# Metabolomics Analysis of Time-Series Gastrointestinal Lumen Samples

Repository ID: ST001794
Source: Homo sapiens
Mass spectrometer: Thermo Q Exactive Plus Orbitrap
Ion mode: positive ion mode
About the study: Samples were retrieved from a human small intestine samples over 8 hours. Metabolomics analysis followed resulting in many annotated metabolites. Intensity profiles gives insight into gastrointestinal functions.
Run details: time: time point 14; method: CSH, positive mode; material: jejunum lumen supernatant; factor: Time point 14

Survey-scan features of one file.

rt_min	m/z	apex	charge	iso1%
12.25	302.199	1.5e5	-	-
12.26	315.211	5.8e5	-	-
12.26	181.171	2.1e5	-	-
12.27	548.469	2.4e5	-	-
12.27	750.561	2.4e5	-	-
12.27	764.577	1.7e5	-	-
12.27	252.233	1.4e5	-	-
12.27	208.892	1.2e5	-	-
12.28	142.997	3.4e5	-	-
12.28	391.256	1.9e5	-	-
12.28	159.027	1.6e5	-	-
12.28	495.416	1.5e5	-	-
12.28	157.991	1.3e5	-	-
12.29	297.291	3.6e5	-	-
12.29	210.059	1.7e5	-	-
12.29	310.239	1.7e5	-	-
12.29	413.375	1.6e5	-	-
12.29	142.160	1.3e5	-	-
12.29	304.060	1.2e5	-	-
12.30	195.187	3.3e5	-	-
12.30	220.052	1.7e5	-	-
12.30	342.312	1.2e5	-	-
12.30	284.279	1.2e5	-	-
12.30	218.085	2.5e5	-	-
12.30	254.249	2.2e5	-	-
12.30	130.165	1.4e5	-	-
12.31	401.375	2.3e5	1	22
12.31	196.181	1.6e5	-	-
12.31	402.826	1.2e5	-	-
12.32	214.151	6.0e5	-	-
12.32	237.077	2.0e5	-	-
12.32	206.895	1.9e5	-	-
12.33	383.365	6.8e5	-	-
12.33	241.223	2.2e5	-	-
12.33	342.870	2.2e5	-	-
12.33	285.291	1.3e5	-	-
12.33	159.027	1.3e5	-	-
12.34	385.381	5.3e5	-	-
12.34	367.337	3.3e5	-	-
12.34	167.035	2.4e5	-	-
12.34	391.316	1.9e5	-	-
12.34	501.410	1.7e5	-	-
12.34	478.431	1.5e5	-	-
12.34	215.152	1.2e5	-	-
12.34	132.166	1.2e5	-	-
12.34	399.396	4.0e5	-	-
12.34	214.109	3.4e5	-	-
12.34	158.191	2.5e5	-	-
12.34	172.134	2.0e5	-	-
12.34	344.867	1.6e5	-	-
12.34	258.128	1.3e5	-	-
12.35	130.165	1.6e5	-	-
12.36	214.036	7.1e5	-	-
12.36	160.015	2.1e5	-	-
12.36	287.180	1.6e5	-	-
12.36	394.295	1.5e5	-	-
12.37	153.139	5.6e5	-	-
12.37	298.275	3.8e5	-	-
12.37	214.068	2.3e5	-	-
12.37	178.135	1.7e5	-	-
12.37	263.238	1.4e5	-	-
12.38	1072.021	2.9e5	-	-
12.38	138.128	1.8e5	-	-
12.38	201.059	1.3e5	-	-
12.39	1101.073	3.4e5	1	96
12.39	214.958	2.5e5	-	-
12.39	213.228	2.4e5	-	-
12.39	257.169	1.6e5	-	-
12.39	228.233	1.3e5	-	-
12.40	1321.232	1.6e5	-	-
12.40	465.379	7.1e5	-	-
12.41	1323.245	2.0e5	1	96
12.41	386.384	1.3e5	-	-
12.42	241.174	6.2e5	-	-
12.42	397.380	5.5e5	-	-
12.42	283.276	4.9e5	-	-
12.42	535.457	1.7e5	-	-
12.42	341.318	1.4e5	-	-
12.42	372.048	1.3e5	-	-
12.42	170.028	1.3e5	-	-
12.42	487.395	1.2e5	-	-
12.43	144.175	3.3e5	-	-
12.43	142.123	1.2e5	-	-
12.43	362.019	1.2e5	-	-
12.43	598.850	3.6e5	-	-
12.43	312.255	1.6e5	-	-
12.43	130.154	1.4e5	-	-
12.43	209.082	1.2e5	-	-
12.43	214.057	1.2e5	-	-
12.43	402.826	1.2e5	-	-
12.44	186.222	2.7e5	-	-
12.44	256.047	1.9e5	-	-
12.45	301.196	6.7e5	-	-
12.45	268.228	1.6e5	-	-
12.45	316.215	1.3e5	-	-
12.45	381.300	1.2e5	-	-
12.46	1391.310	2.5e5	1	77
12.46	546.833	2.2e5	-	-
12.46	159.027	1.5e5	-	-
12.47	214.064	2.5e5	-	-
12.47	278.249	1.7e5	-	-
12.47	124.113	1.2e5	-	-
12.47	214.033	8.8e5	1	14
12.47	857.742	5.5e5	1	66
12.47	209.202	3.2e5	-	-
12.47	1373.210	1.6e5	1	91
12.48	214.075	6.4e5	-	-
12.49	292.228	1.5e5	-	-
12.50	352.899	6.6e5	-	-
12.50	1460.375	2.7e5	-	-
12.50	425.448	1.5e5	-	-
12.50	478.431	1.4e5	-	-
12.50	158.020	1.4e5	-	-
12.50	443.423	1.3e5	-	-
12.50	1459.372	1.3e5	-	-
12.50	228.197	1.2e5	-	-
12.50	534.454	3.2e5	-	-
12.50	588.822	1.5e5	-	-
12.52	472.438	1.2e5	-	-
12.52	355.333	1.2e5	-	-
12.53	410.858	3.4e5	-	-
12.53	530.862	2.6e5	-	-
12.53	214.064	1.7e5	-	-
12.53	398.384	1.6e5	-	-
12.53	170.118	1.4e5	-	-
12.53	140.998	1.4e5	-	-
12.53	466.382	1.4e5	-	-
12.53	478.845	2.4e5	-	-
12.53	210.059	1.9e5	-	-
12.53	422.328	1.3e5	-	-
12.54	158.035	1.7e5	-	-
12.54	215.106	1.5e5	-	-
12.54	177.022	1.4e5	-	-
12.55	412.855	2.5e5	-	-
12.55	391.316	1.6e5	-	-
12.56	218.921	3.7e5	-	-
12.56	600.848	1.8e5	-	-
12.56	334.237	1.2e5	-	-
12.56	415.391	1.9e5	-	-
12.56	155.155	1.8e5	-	-
12.56	480.843	1.7e5	-	-
12.56	481.255	1.3e5	-	-
12.57	130.162	3.8e5	-	-
12.57	142.997	3.2e5	-	-
12.58	214.110	3.5e5	-	-
12.58	354.896	2.2e5	-	-
12.58	198.197	1.5e5	-	-
12.59	214.068	3.6e5	-	-
12.59	614.821	1.7e5	-	-
12.59	391.256	1.5e5	-	-
12.59	122.097	1.5e5	-	-
12.59	684.806	1.3e5	-	-
12.59	352.248	1.5e5	-	-
12.59	548.830	1.5e5	-	-
12.60	214.149	7.4e5	-	-
12.60	214.030	6.0e5	-	-
12.60	209.082	1.4e5	-	-
12.61	329.106	1.6e5	-	-
12.61	158.020	1.4e5	-	-
12.61	223.218	1.4e5	-	-
12.61	558.859	1.3e5	-	-
12.62	229.110	2.3e5	-	-
12.62	214.075	5.4e5	-	-
12.62	342.193	1.5e5	-	-
12.65	227.207	3.6e5	-	-
12.65	132.139	1.5e5	-	-
12.65	140.998	1.4e5	-	-
12.65	152.144	1.3e5	-	-
12.65	379.918	1.2e5	-	-
12.66	239.226	6.8e5	1	20
12.66	284.911	2.4e5	-	-
12.66	213.192	2.2e5	-	-
12.66	682.808	2.1e5	-	-
12.66	420.887	7.8e5	-	-
12.66	488.874	7.5e5	-	-
12.66	211.194	5.8e5	-	-
12.66	449.339	5.0e5	-	-
12.66	556.862	4.5e5	-	-
12.66	318.242	2.7e5	-	-
12.66	490.871	2.7e5	-	-
12.66	422.884	2.6e5	-	-
12.66	750.796	1.8e5	-	-
12.66	614.821	1.6e5	-	-
12.66	447.906	1.5e5	-	-
12.66	803.546	1.4e5	-	-
12.67	214.068	1.8e5	-	-
12.67	694.835	1.6e5	-	-
12.68	692.838	4.6e5	-	-
12.68	624.850	3.7e5	-	-
12.68	760.826	3.7e5	-	-
12.68	167.155	3.0e5	-	-
12.68	415.274	2.1e5	-	-
12.68	626.848	1.5e5	-	-
12.69	178.135	6.2e5	-	-
12.69	217.105	5.5e5	-	-
12.69	744.854	4.2e5	-	-
12.69	828.814	3.7e5	-	-
12.69	697.853	2.7e5	-	-
12.69	896.802	2.5e5	-	-
12.69	867.822	2.3e5	-	-
